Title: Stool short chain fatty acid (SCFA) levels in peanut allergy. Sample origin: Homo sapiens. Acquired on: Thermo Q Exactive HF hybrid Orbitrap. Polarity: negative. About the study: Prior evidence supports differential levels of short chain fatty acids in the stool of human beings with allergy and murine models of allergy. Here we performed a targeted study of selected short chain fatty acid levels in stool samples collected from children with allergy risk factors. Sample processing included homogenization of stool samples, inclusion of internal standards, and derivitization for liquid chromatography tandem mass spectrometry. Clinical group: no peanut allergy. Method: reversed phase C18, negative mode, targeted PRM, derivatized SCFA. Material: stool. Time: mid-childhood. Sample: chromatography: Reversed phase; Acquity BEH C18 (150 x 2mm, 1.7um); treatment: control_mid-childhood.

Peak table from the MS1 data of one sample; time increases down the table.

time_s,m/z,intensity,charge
529,181.0864,5.4e3,-
529,183.9126,4.7e3,-
529,287.9129,4.0e3,-
529,223.7980,3.8e3,-
529,322.8933,3.5e3,-
530,307.8563,4.0e3,-
530,186.9138,3.8e3,-
530,301.9542,4.4e3,-
530,168.9803,4.4e3,-
530,361.7765,3.8e3,-
530,215.0922,3.6e3,-
530,271.1554,3.6e3,-
530,267.8731,1.7e4,-
530,153.9324,8.4e3,-
530,239.1288,3.8e3,-
531,233.9664,9.9e3,-
531,274.9605,3.7e3,-
531,235.8613,9.5e3,-
531,213.9183,6.3e3,-
531,363.7742,4.4e3,-
531,390.8747,3.8e3,-
531,415.1014,3.6e3,-
531,327.1275,1.5e4,-
531,250.9567,4.1e3,-
531,207.0508,3.8e3,-
531,465.2471,1.6e4,1
531,284.9249,4.2e3,-
532,419.2418,5.1e3,-
532,254.9057,4.2e3,-
532,154.8976,3.5e3,-
532,248.9001,4.1e3,-
533,353.1432,3.8e3,-
533,157.8716,7.4e3,-
533,343.1224,7.2e3,-
533,472.1591,6.2e3,-
533,248.8904,1.2e4,-
533,159.1018,7.4e3,-
533,227.1286,6.9e3,-
533,223.7983,4.0e3,-
534,240.9029,4.1e3,-
534,433.8370,3.5e3,-
534,195.8104,5.1e3,-
534,257.1397,4.9e3,-
534,174.9963,6.4e3,-
535,241.9137,7.9e3,-
535,392.1194,6.7e3,-
535,328.1308,3.8e3,-
535,194.9882,3.6e3,-
535,253.9037,4.0e3,-
535,186.9334,3.6e3,-
535,381.1358,3.6e3,-
535,312.0664,3.5e3,-
536,248.8926,9.0e3,-
536,235.8635,5.7e3,-
536,174.9155,4.0e3,-
536,217.1635,6.9e3,-
536,250.9646,1.9e4,-
536,249.0296,1.3e4,-
536,235.9897,9.3e3,-
537,180.9230,4.4e3,-
537,157.8716,7.0e3,-
537,417.9254,4.1e3,-
538,222.9835,3.5e3,-
538,383.1366,1.7e4,1
538,437.0987,6.8e3,-
538,469.1094,5.6e3,-
538,372.1572,4.6e3,-
538,464.1174,4.4e3,-
538,357.1746,2.0e4,1
538,219.9230,5.7e3,-
538,313.1119,4.5e3,-
538,221.9208,3.6e3,-
539,324.1728,7.5e3,-
539,196.9465,1.1e4,-
539,231.8848,5.3e3,-
539,180.0296,4.8e3,-
539,453.9268,3.7e3,-
539,305.0986,3.6e3,-
540,237.1107,1.7e4,-
540,323.8693,3.7e3,-
540,180.9293,4.3e3,-
540,364.0138,3.8e3,-
540,176.1001,6.5e3,-
541,302.0915,6.8e3,-
541,259.1553,3.9e3,-
541,334.1024,1.3e4,-
541,213.0150,1.2e4,-
541,363.0057,8.3e3,-
541,365.0032,6.3e3,-
541,329.1107,6.4e3,-
541,174.0014,5.8e3,-
541,290.8989,5.0e3,-
541,173.1177,4.9e3,-
541,273.1710,4.0e3,-
541,348.9544,8.6e3,-
541,344.1446,6.0e3,-
542,157.8715,6.8e3,-
542,186.0014,5.7e3,-
542,222.9835,3.5e3,-
542,235.8633,6.8e3,-
542,341.1260,5.1e3,-
542,174.9153,4.6e3,-
542,180.9302,4.3e3,-
543,409.1307,3.7e3,-
543,382.0695,3.7e3,-
543,227.9816,9.8e3,-
543,214.1073,4.3e3,-
544,268.0763,8.2e3,-
544,342.1464,6.3e3,-
544,221.8003,5.4e3,-
544,223.7983,4.7e3,-
544,222.9155,4.3e3,-
544,309.9013,3.5e3,-
544,296.9817,5.3e3,-
544,183.9126,4.4e3,-
545,311.0962,5.9e3,-
545,356.8881,3.8e3,-
546,174.9965,6.3e3,-
546,355.8620,3.6e3,-
546,387.1065,3.8e3,-
547,240.9028,4.4e3,-
547,171.8313,3.9e3,-
547,248.9001,3.5e3,-
547,357.1746,2.0e4,1
547,431.0303,1.7e4,-
547,299.0266,7.4e3,-
547,397.8263,3.6e3,-
547,196.9465,1.1e4,-
547,363.0430,6.3e3,-
547,345.0323,5.6e3,-
548,470.1433,6.8e3,-
548,344.9793,6.7e3,-
548,417.9255,4.2e3,-
548,246.1579,3.7e3,-
548,341.1795,3.5e3,-
548,281.1374,1.3e4,-
549,358.1475,1.1e4,-
549,442.1485,7.1e3,-
549,248.8897,9.2e3,-
549,283.1345,4.2e3,-
549,253.1082,3.6e3,-
549,285.9738,9.9e3,-
549,235.8608,9.1e3,-
550,325.1118,1.3e4,-
550,257.8193,4.9e3,-
550,222.0518,4.8e3,-
550,381.1359,4.0e3,-
550,196.9465,1.0e4,-
550,329.8387,1.0e4,-
550,336.0453,6.5e3,-
550,197.8075,6.0e3,-
550,243.1480,5.8e3,-
550,266.1148,3.9e3,-
550,276.9223,3.8e3,-
550,266.9103,6.7e3,-
550,386.8627,4.7e3,-
551,249.0308,7.7e3,-
551,248.8914,6.5e3,-
551,157.8716,6.4e3,-
551,324.1760,4.9e3,-
551,403.2705,3.9e3,-
551,438.1689,7.8e3,-
551,310.8624,4.4e3,-
551,318.9524,3.9e3,-
551,314.8510,3.6e3,-
551,159.8686,3.5e3,-
551,204.9365,4.3e3,-
551,341.1609,4.3e3,-
551,285.1169,3.5e3,-
552,433.8370,5.4e3,-
552,411.8551,4.5e3,-
552,253.9036,3.8e3,-
552,289.8858,3.5e3,-
552,364.8781,4.6e3,-
553,332.9951,1.2e4,-
553,237.1012,9.5e3,-
553,334.9928,8.4e3,-
553,304.0918,6.5e3,-
553,282.1098,5.9e3,-
553,255.8222,4.4e3,-
553,369.8613,3.8e3,-
553,356.8881,3.7e3,-
553,261.8926,3.6e3,-
553,296.9978,1.8e4,-
553,174.9143,6.5e3,-
553,176.8835,6.4e3,-
553,180.9294,4.6e3,-
553,174.9257,3.6e3,-
553,454.2102,7.1e3,-
553,340.2035,5.6e3,-
554,355.1226,8.8e3,-
554,160.9347,6.1e3,-
554,275.0752,6.0e3,-
554,299.1492,5.0e3,-
554,372.1571,4.8e3,-
554,342.8731,4.3e3,-
554,201.9057,9.9e3,-
554,209.0849,6.1e3,-
554,234.7614,5.3e3,-
554,307.8752,4.0e3,-
554,312.1723,1.4e4,-
554,216.8535,5.5e3,-
554,417.9254,5.3e3,-
555,388.8790,6.2e3,-
555,438.8742,6.1e3,-
555,150.9460,5.2e3,-
555,308.9164,1.8e4,-
555,235.9905,1.0e4,-
555,296.8903,1.0e4,-
555,277.8769,9.0e3,-
556,309.1539,2.0e4,-
556,259.9339,1.6e4,-
556,272.8992,1.5e4,-
556,355.0864,1.2e4,-
556,337.0574,1.9e4,-
556,196.9465,1.6e4,-
556,440.0656,1.3e4,-
556,347.0545,1.9e4,-
556,333.1770,1.9e4,-
556,208.0724,1.4e4,-
556,273.9185,1.3e4,-
556,232.9318,1.3e4,-
556,346.0796,1.1e4,-
556,214.8789,1.0e4,-
557,304.9139,2.0e4,-
557,232.7639,1.6e4,-
557,381.1356,1.5e4,-
557,448.0421,1.5e4,-
557,283.9134,1.4e4,-
557,464.8788,1.2e4,-
557,306.1438,1.8e4,-
557,289.1537,1.6e4,-
557,401.9258,1.2e4,-
558,345.0520,1.9e4,-
558,403.8787,1.5e4,-
559,186.9289,1.1e4,-
559,248.9184,8.7e3,-
559,256.8464,7.8e3,-
559,339.9086,7.7e3,-
559,399.9201,1.0e4,-
559,302.8993,9.1e3,-
559,200.9191,7.8e3,-
559,411.8940,5.5e3,-
560,211.0973,1.1e4,-
560,222.9109,9.9e3,-
560,266.9241,8.2e3,-
560,202.9180,6.6e3,-
560,156.8941,6.4e3,-
560,196.9757,6.3e3,-
560,228.9601,5.9e3,-
560,155.9306,5.0e3,-
560,453.2863,9.8e3,-
560,162.0189,7.8e3,-
560,174.9966,7.1e3,-
560,341.1795,6.0e3,-
560,160.8919,5.6e3,-
560,324.8590,5.3e3,-
560,234.1581,4.8e3,-
560,153.9324,7.2e3,-
560,218.9821,6.5e3,-
560,157.8715,6.0e3,-
560,288.9368,5.7e3,-
560,219.9499,5.2e3,-
560,185.0062,4.9e3,-
560,180.9300,4.7e3,-
560,304.0917,9.1e3,-
560,282.1097,9.0e3,-
561,237.1011,1.2e4,-
561,235.8627,9.6e3,-
561,392.1832,7.5e3,-
561,365.8893,7.2e3,-
561,339.1426,6.8e3,-
561,309.8798,6.4e3,-
561,334.9117,5.5e3,-
561,157.0862,4.1e3,-
561,445.8321,3.8e3,-
561,315.1242,1.3e4,-
561,334.9929,1.2e4,-
561,309.8567,9.0e3,-
561,466.8744,4.1e3,-
561,218.8536,4.0e3,-
561,332.9951,2.0e4,-
561,343.1588,1.1e4,-
561,159.0654,1.0e4,-
561,265.8511,9.2e3,-
561,433.8715,8.4e3,-
561,267.8482,7.1e3,-
561,323.9007,4.9e3,-
561,430.9286,4.7e3,-
561,433.0941,4.5e3,-
561,375.8444,3.6e3,-
562,196.9214,9.8e3,-
562,361.2026,5.7e3,-
562,188.9326,5.1e3,-
562,383.1118,5.1e3,-
562,293.8851,1.1e4,-
562,205.8394,1.0e4,-
562,308.1255,6.8e3,-
562,386.8628,5.3e3,-
562,273.1711,5.0e3,-
562,364.8781,4.9e3,-
562,309.8703,4.3e3,-
562,240.9108,3.9e3,-
562,314.8511,3.6e3,-
562,196.9465,1.3e4,-
562,154.9274,9.9e3,-
562,226.1105,9.8e3,-
562,171.8311,6.2e3,-
562,395.9089,5.0e3,-
562,253.9036,4.8e3,-
562,174.9257,4.0e3,-
562,241.9137,3.9e3,-
563,458.8621,3.5e3,-
563,342.8731,4.6e3,-
563,265.1481,4.3e3,-
563,174.0014,4.1e3,-
563,174.9155,3.9e3,-
563,372.1571,3.5e3,-
563,253.9551,1.5e4,-
563,199.9209,1.3e4,-
563,169.8329,1.0e4,-
563,271.1555,7.2e3,-
563,327.1275,6.3e3,-
563,229.9372,6.2e3,-
563,288.9534,4.0e3,-
563,196.8849,3.7e3,-
563,245.0902,3.5e3,-
563,207.1023,4.9e3,-
563,214.1073,3.8e3,-
563,290.8989,3.7e3,-
564,217.9279,1.5e4,-
564,215.9299,1.2e4,-
564,301.9184,1.1e4,-
564,265.8901,1.1e4,-
564,304.9178,6.1e3,-
564,242.8748,5.9e3,-
564,350.8587,4.6e3,-
564,369.8613,4.0e3,-
564,188.8871,3.8e3,-
564,329.8387,1.2e4,-
564,325.9013,8.6e3,-
564,283.9471,4.9e3,-
564,222.8990,4.8e3,-
564,321.9428,4.7e3,-
564,262.8513,3.7e3,-
564,185.0426,3.5e3,-
564,361.8726,1.4e4,-
564,241.8921,1.1e4,-
564,235.9906,9.7e3,-
564,174.9966,6.8e3,-
564,356.8309,6.6e3,-
564,424.8186,6.4e3,-
564,343.1224,6.3e3,-
564,157.8713,6.0e3,-
564,425.1621,5.5e3,-
564,351.9010,4.1e3,-
565,252.0125,1.1e4,-
565,154.9179,6.3e3,-
565,213.0150,6.2e3,-
565,207.8364,1.1e4,-
565,332.0772,4.7e3,-
565,437.8489,4.5e3,-
565,341.9060,3.7e3,-
565,261.8925,5.6e3,-
565,312.1360,4.4e3,-
565,319.8880,3.8e3,-
565,428.9611,3.7e3,-
565,180.0409,3.5e3,-
565,399.0674,1.5e4,-
565,160.9347,8.7e3,-
566,174.9144,6.7e3,-
566,307.8752,5.8e3,-
566,387.1150,4.2e3,-
566,160.9820,4.0e3,-
566,207.8778,3.9e3,-
566,253.1446,3.9e3,-
566,286.9124,5.3e3,-
566,337.8891,3.9e3,-
566,397.8263,4.5e3,-
567,215.8682,1.4e4,-
567,167.8360,1.3e4,-
567,217.8653,9.2e3,-
567,180.9294,4.7e3,-
567,191.1072,4.5e3,-
567,255.8222,4.3e3,-
567,388.8591,3.6e3,-
567,222.9155,4.2e3,-
567,263.8896,3.9e3,-
567,268.8687,3.5e3,-
567,247.9237,1.2e4,-
567,292.9092,7.6e3,-
567,171.8312,4.4e3,-
567,183.9126,4.2e3,-
567,239.1288,3.6e3,-
567,418.1204,3.5e3,-
567,241.8825,1.0e4,-
567,189.9206,9.1e3,-
567,209.8335,3.7e3,-
568,420.8416,1.4e4,-
568,207.9843,4.1e3,-
